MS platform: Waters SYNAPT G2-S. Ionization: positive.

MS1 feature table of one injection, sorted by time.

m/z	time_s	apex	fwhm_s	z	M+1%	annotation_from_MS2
328.949	57	3.1e3	12	-	-
367.148	62	2.5e4	20	1	21
393.981	62	2.1e4	16	-	-
201.955	62	1.2e4	20	1	9
247.106	62	3.0e3	20	-	-
389.129	62	2.8e3	20	1	14
146.081	65	2.2e4	16	-	-
139.003	65	8.0e3	16	-	-
407.113	65	3.9e3	16	-	-
160.108	70	1.8e4	16	-	-
239.099	70	1.7e4	16	-	-
344.057	70	1.6e4	16	-	-
204.134	70	8.3e3	16	-	-
136.076	70	7.4e3	16	-	-
118.086	70	6.2e3	25	1	7
290.158	70	4.3e3	23	1	17
165.054	70	4.1e3	16	-	-
199.020	70	3.4e3	23	-	-
245.062	70	3.4e3	13	-	-
241.153	73	2.9e4	28	-	-
231.083	73	2.0e4	16	1	9
216.031	73	1.3e4	16	-	-
262.037	73	1.1e4	20	-	-
247.128	73	1.0e4	20	1	11
198.073	73	4.7e3	20	-	-
367.062	73	4.6e3	23	-	-
204.062	73	4.5e3	16	-	-
306.000	73	3.6e3	16	-	-
185.066	73	2.9e3	16	-	-
119.016	73	2.9e3	12	-	-
230.102	73	2.9e3	20	-	-
136.061	78	5.2e3	15	-	-
268.102	78	4.8e3	12	-	-
132.044	78	4.3e3	15	-	-
159.149	78	3.9e3	15	-	-
245.160	78	3.2e3	15	-	-
174.123	82	8.2e4	23	1	8
326.085	82	2.4e4	12	-	-	C14H16NO8+
136.039	82	5.5e3	16	-	-
150.055	82	5.0e3	16	-	-
173.078	85	5.3e4	15	1	6
153.066	85	4.4e4	15	1	8
114.066	85	2.6e4	15	1	5
261.097	85	6.5e3	15	-	-
330.058	85	5.9e3	15	-	-
348.067	85	3.9e3	12	-	-
189.043	85	3.2e3	15	-	-
137.045	85	2.8e3	24	-	-
235.047	85	2.5e3	15	-	-
182.067	90	3.0e4	16	-	-	C6H8N5O2+
144.065	90	9.8e3	16	-	-
168.063	90	6.2e3	12	-	-
181.049	90	6.2e3	16	-	-
166.050	90	4.0e3	16	-	-
149.022	90	3.5e3	20	-	-
257.112	93	1.3e4	16	-	-
166.084	93	1.2e4	25	-	-
343.061	93	1.1e4	16	-	-
187.057	93	4.9e3	16	-	-
232.063	93	4.0e3	16	-	-
279.092	93	2.6e3	21	-	-
183.051	98	1.9e4	13	-	-
203.081	98	1.4e4	16	-	-	C11H11N2O2+
260.148	98	1.3e4	16	-	-
407.113	98	1.3e4	20	-	-
124.051	98	1.0e4	16	-	-
251.135	98	5.0e3	16	-	-
130.065	98	4.8e3	16	-	-
158.060	98	3.7e3	16	-	-
157.076	98	3.5e3	20	-	-
322.037	98	3.4e3	20	-	-
167.056	101	6.9e4	16	-	-
154.049	101	8.4e3	13	-	-
125.023	101	7.8e3	20	-	-
262.163	106	4.4e4	15	-	-
239.099	106	2.4e4	12	-	-
288.143	106	1.5e4	12	-	-
152.031	106	1.4e4	20	-	-
249.083	106	8.7e3	15	-	-
227.102	106	8.0e3	25	-	-
198.072	106	6.7e3	20	-	-
110.035	106	6.4e3	20	-	-
242.045	106	6.0e3	16	-	-
201.073	106	4.6e3	15	-	-
181.049	106	3.7e3	20	-	-
240.084	106	3.2e3	37	-	-
290.158	110	4.5e4	17	1	13
231.083	110	3.0e4	17	-	-
276.143	110	1.9e4	15	-	-
346.220	110	1.9e4	17	-	-
118.086	110	1.8e4	17	-	-
130.050	110	1.6e4	17	-	-
304.097	110	7.2e3	20	-	-
217.104	110	6.9e3	17	-	-
381.077	110	5.5e3	29	-	-
269.110	110	5.3e3	25	-	-
211.107	110	5.3e3	24	-	-
169.097	110	3.7e3	24	-	-
132.065	110	3.6e3	17	-	-
325.052	110	3.1e3	17	-	-
152.070	110	3.0e3	20	-	-
181.071	113	1.5e5	15	-	-	C7H9N4O2+
182.078	113	6.2e4	12	-	-
120.081	113	4.4e4	12	-	-
401.139	113	1.9e4	20	-	-
221.091	113	1.6e4	15	-	-
223.095	113	1.2e4	17	-	-
175.086	113	1.1e4	12	-	-
279.132	113	1.1e4	24	-	-
302.158	113	1.0e4	15	-	-
240.122	113	7.2e3	17	-	-
100.076	113	6.1e3	20	-	-
103.054	113	5.8e3	24	-	-
107.049	113	5.4e3	15	-	-
337.087	113	5.0e3	20	-	-
313.132	113	4.9e3	45	-	-
137.045	113	4.5e3	15	-	-
194.117	113	4.4e3	12	-	-
331.097	113	3.1e3	29	-	-
135.044	113	3.0e3	24	-	-
207.110	118	3.6e5	13	-	-
126.091	118	1.7e5	24	-	-
132.044	118	1.5e5	13	-	-
121.028	118	1.1e5	17	-	-
247.128	118	4.5e4	24	-	-
327.067	118	3.1e4	12	-	-
201.123	118	2.7e4	13	-	-
171.063	118	1.5e4	20	-	-
129.055	118	1.1e4	20	-	-
157.083	118	9.5e3	25	-	-
136.062	118	8.4e3	20	-	-
139.039	118	6.6e3	25	-	-
229.117	118	5.2e3	25	-	-
150.055	118	4.7e3	29	-	-
255.133	118	4.0e3	20	-	-
173.041	118	4.0e3	33	-	-
116.070	118	3.7e3	37	-	-
155.069	118	2.8e3	17	-	-
213.123	118	2.7e3	20	-	-
267.132	118	2.6e3	20	-	-
188.070	122	4.3e5	17	-	-
146.060	122	1.9e5	17	-	-
205.096	122	6.7e4	20	-	-
385.145	122	5.3e4	12	-	-
118.065	122	5.0e4	17	-	-
399.124	122	3.9e4	17	1	16
302.195	122	2.8e4	17	-	-
134.060	122	1.8e4	17	-	-
245.099	122	9.1e3	17	-	-
132.080	122	9.0e3	22	-	-
283.127	122	8.7e3	17	-	-
307.125	122	7.0e3	17	-	-
196.096	122	5.7e3	20	-	-
387.159	122	5.6e3	17	-	-
115.054	122	5.6e3	25	-	-
111.044	122	5.2e3	25	-	-
259.113	122	5.1e3	25	-	-
172.096	122	5.0e3	24	-	-
160.075	122	4.4e3	17	-	-
353.083	122	4.0e3	49	-	-
141.055	122	3.8e3	20	-	-
241.104	122	3.5e3	25	-	-
191.069	122	3.4e3	41	-	-
339.068	122	3.3e3	32	-	-
198.112	122	3.3e3	34	-	-
128.071	122	3.2e3	25	-	-
238.106	122	3.0e3	17	-	-
213.073	122	2.8e3	37	-	-
255.083	122	2.8e3	24	-	-
269.148	122	2.5e3	25	-	-
211.057	126	4.4e5	17	-	-
151.039	126	3.9e4	12	-	-
333.114	126	3.2e4	24	-	-
281.112	126	3.1e4	20	-	-
316.174	126	2.8e4	17	-	-
317.119	126	2.3e4	25	-	-
162.055	126	2.3e4	13	-	-
120.045	126	1.4e4	29	-	-
289.125	126	1.2e4	25	-	-
163.038	126	9.2e3	22	-	-
123.044	126	5.6e3	25	-	-
427.154	126	4.5e3	34	-	-
169.133	126	4.4e3	22	-	-
127.039	126	4.2e3	37	-	-
164.070	126	4.0e3	25	-	-
325.126	126	3.7e3	41	-	-
252.084	126	2.8e3	29	-	-
425.139	126	2.7e3	34	-	-
186.057	126	2.7e3	25	-	-
253.116	126	2.6e3	29	-	-
153.055	130	3.0e4	17	-	-
288.179	130	2.6e4	29	-	-
166.086	130	2.3e4	13	-	-
154.086	130	1.5e4	20	-	-
125.060	130	1.2e4	17	-	-
195.064	130	6.5e3	17	-	-
327.140	130	5.1e3	17	-	-
133.086	130	3.8e3	17	-	-
403.155	130	3.6e3	25	-	-
311.145	130	3.4e3	49	-	-
151.075	130	2.8e3	45	-	-
441.170	130	2.8e3	20	-	-
357.114	130	2.7e3	12	-	-
180.064	130	2.6e3	41	-	-
147.044	135	8.5e4	20	-	-
177.054	135	5.8e4	15	1	12
393.077	135	4.5e4	29	-	-
119.049	135	2.6e4	15	-	-
381.113	135	2.4e4	20	-	-
199.021	135	1.5e4	20	-	-
283.113	135	1.3e4	29	-	-
197.128	135	9.1e3	15	-	-
342.189	135	8.4e3	25	-	-
192.064	135	7.8e3	20	-	-
149.059	135	7.2e3	37	-	-
145.028	135	6.9e3	15	-	-
386.148	135	4.2e3	29	-	-
205.083	135	4.1e3	29	-	-
325.123	135	3.7e3	29	-	-
207.100	135	3.5e3	24	-	-
343.137	135	3.5e3	29	-	-
257.097	135	3.1e3	20	-	-
409.108	135	2.9e3	20	-	-
105.070	135	2.8e3	57	-	-
359.130	135	2.6e3	37	-	-
134.060	138	1.5e5	17	-	-
243.133	138	7.6e4	20	-	-
395.092	138	4.9e4	20	-	-
330.189	138	2.8e4	20	-	-
132.044	138	2.5e4	25	-	-
219.062	138	1.8e4	25	-	-
137.060	138	1.8e4	20	-	-
179.070	138	1.7e4	17	-	-
383.129	138	1.1e4	20	-	-
163.075	138	4.8e3	34	-	-
135.080	138	3.6e3	37	-	-
181.085	138	3.0e3	41	-	-
131.050	138	2.6e3	29	-	-
130.050	142	2.3e6	12	-	-
265.116	142	1.4e6	12	-	-	C13H16N2O4 [M+H]+
136.075	142	3.5e5	20	-	-
129.066	142	3.0e5	12	-	-
247.106	142	2.4e5	25	-	-
147.076	142	1.5e5	16	-	-
263.137	142	1.0e4	32	-	-
453.206	142	5.6e3	16	-	-
340.174	147	2.2e4	34	1	23
226.107	147	1.8e4	16	-	-
267.119	147	1.1e4	24	-	-
118.065	147	1.1e4	29	-	-
397.107	147	8.9e3	20	-	-
105.034	147	7.4e3	17	-	-
221.077	147	6.0e3	25	-	-
225.122	147	5.5e3	12	-	-
199.095	147	3.8e3	32	-	-
130.066	150	7.6e4	20	-	-
177.054	150	4.7e4	17	-	-
425.175	150	8.1e3	29	1	27
326.194	150	6.1e3	20	-	-
165.090	150	4.5e3	29	-	-
309.081	150	4.1e3	17	-	-
395.128	150	3.7e3	32	-	-
183.100	150	3.5e3	25	-	-
335.072	155	6.2e4	17	-	-
292.156	155	5.3e4	12	-	-
269.135	155	9.6e3	17	-	-
323.072	155	5.7e3	32	-	-
316.210	155	4.6e3	17	-	-
423.159	155	2.7e3	44	-	-
225.109	159	3.0e5	17	-	-
302.194	159	4.2e4	17	1	15
239.088	159	3.3e4	13	-	-
146.060	159	2.2e4	20	-	-
135.044	159	1.7e4	17	-	-
149.096	159	1.4e4	17	-	-
367.134	159	9.2e3	17	-	-
167.106	159	6.1e3	20	-	-
191.105	159	4.5e3	25	-	-
249.110	159	4.4e3	41	-	-
107.085	159	3.7e3	17	-	-
345.151	159	3.3e3	12	-	-
121.101	159	3.2e3	25	-	-
131.085	159	3.2e3	25	-	-
128.049	159	2.6e3	20	-	-
374.082	163	1.2e5	20	1	16
241.104	163	7.3e4	24	-	-
334.090	163	2.5e4	20	-	-
369.150	163	2.2e4	15	-	-
356.072	163	1.2e4	17	-	-
294.169	163	8.2e3	15	-	-
306.096	163	8.0e3	15	-	-
242.080	163	7.5e3	15	-	-
351.093	163	5.8e3	20	-	-
471.216	163	3.8e3	15	-	-
137.096	163	3.4e3	20	-	-
387.123	163	3.3e3	15	-	-
119.085	163	3.2e3	54	-	-
226.968	167	2.3e4	15	-	-
267.994	167	1.0e4	15	-	-
328.210	167	8.4e3	24	1	20
163.006	167	5.5e3	15	-	-
286.999	167	4.2e3	15	-	-
163.992	167	3.7e3	15	-	-
179.986	167	3.5e3	15	-	-
297.142	167	3.5e3	28	-	-
153.028	167	2.8e3	15	-	-
235.168	170	7.4e4	12	1	13
232.984	170	6.4e4	15	-	-
199.021	170	5.1e4	15	-	-
176.070	170	2.2e4	20	-	-
451.191	170	2.2e4	15	1	21
177.127	170	2.2e4	12	-	-
411.198	170	1.3e4	20	-	-
429.209	170	1.2e4	32	-	-
253.178	170	1.0e4	12	-	-
237.072	170	6.9e3	17	-	-
330.225	170	6.1e3	24	-	-
217.158	170	6.0e3	12	-	-
248.958	170	3.7e3	15	-	-
121.065	170	3.3e3	15	-	-
147.983	170	3.1e3	15	-	-
167.070	175	7.6e3	28	-	-
265.103	175	6.8e3	20	-	-
285.129	175	6.0e3	40	-	-
249.110	175	4.3e3	17	-	-
307.113	175	3.6e3	20	-	-
193.085	175	3.4e3	20	-	-
309.129	175	3.2e3	17	-	-
421.144	175	3.0e3	33	-	-
344.205	179	5.3e4	17	1	17
397.108	179	3.2e4	17	-	-
221.077	179	1.7e4	17	-	-
163.075	179	6.1e3	17	-	-
207.099	179	5.8e3	32	-	-
384.133	179	3.3e3	21	-	-
279.130	184	6.3e4	12	-	-
257.148	184	5.0e4	20	-	-
399.124	184	2.2e4	21	-	-
223.093	184	9.0e3	23	-	-
288.083	184	7.7e3	28	-	-
230.077	184	5.9e3	32	-	-
227.124	184	5.8e3	17	-	-
311.181	184	4.0e3	20	-	-
425.138	184	3.3e3	20	-	-
305.110	184	3.0e3	23	-	-
427.192	184	2.9e3	21	-	-
120.081	184	2.8e3	28	-	-
239.088	187	1.6e4	20	-	-
209.078	187	6.4e3	20	-	-
123.081	187	5.7e3	16	-	-
217.158	187	4.6e3	25	-	-
151.075	187	3.2e3	20	-	-
225.109	192	6.3e3	23	-	-
381.113	192	5.4e3	12	-	-
263.088	192	2.6e3	25	-	-
295.187	192	2.6e3	20	-	-
191.069	195	1.8e4	25	-	-
209.115	195	3.6e3	28	-	-
265.142	195	3.2e3	28	-	-
463.154	199	7.7e3	15	-	-
291.130	199	6.9e3	16	-	-
269.148	199	4.5e3	15	-	-
247.131	199	3.3e3	15	-	-
286.107	199	3.0e3	20	-	-
229.122	199	2.7e3	28	-	-
272.184	203	4.8e4	20	-	-
345.150	203	4.3e4	23	-	-
295.092	203	1.3e4	16	-	-
330.226	203	1.1e4	16	1	18
188.070	203	5.8e3	20	-	-
483.145	203	5.0e3	28	-	-
130.065	203	4.8e3	16	-	-
455.222	203	2.6e3	33	-	-
284.184	207	5.4e4	16	-	-
165.091	207	7.7e3	16	-	-
387.161	207	3.4e3	32	-	-
221.078	212	8.7e3	16	-	-
181.085	212	6.8e3	13	-	-
135.080	212	4.9e3	13	-	-
293.135	212	3.4e3	20	-	-
237.042	212	3.2e3	16	-	-
449.176	212	3.2e3	23	-	-
346.221	215	1.4e4	16	-	-
462.230	215	5.9e3	28	1	29
269.135	215	5.0e3	13	-	-
411.197	215	4.3e3	20	1	28
450.174	215	2.6e3	15	-	-
267.120	220	1.4e4	23	1	14
332.241	220	9.3e3	20	-	-
367.134	220	4.6e3	36	1	20
191.106	220	3.6e3	15	-	-
115.054	223	1.5e4	16	-	-
359.129	227	5.0e3	12	-	-
130.065	232	7.8e3	12	-	-
302.194	232	4.5e3	20	-	-
274.200	232	4.3e3	28	-	-
421.144	232	3.0e3	28	1	18
383.129	235	5.3e4	16	1	17
483.144	235	1.3e4	28	1	21
207.100	235	4.7e3	20	1	10
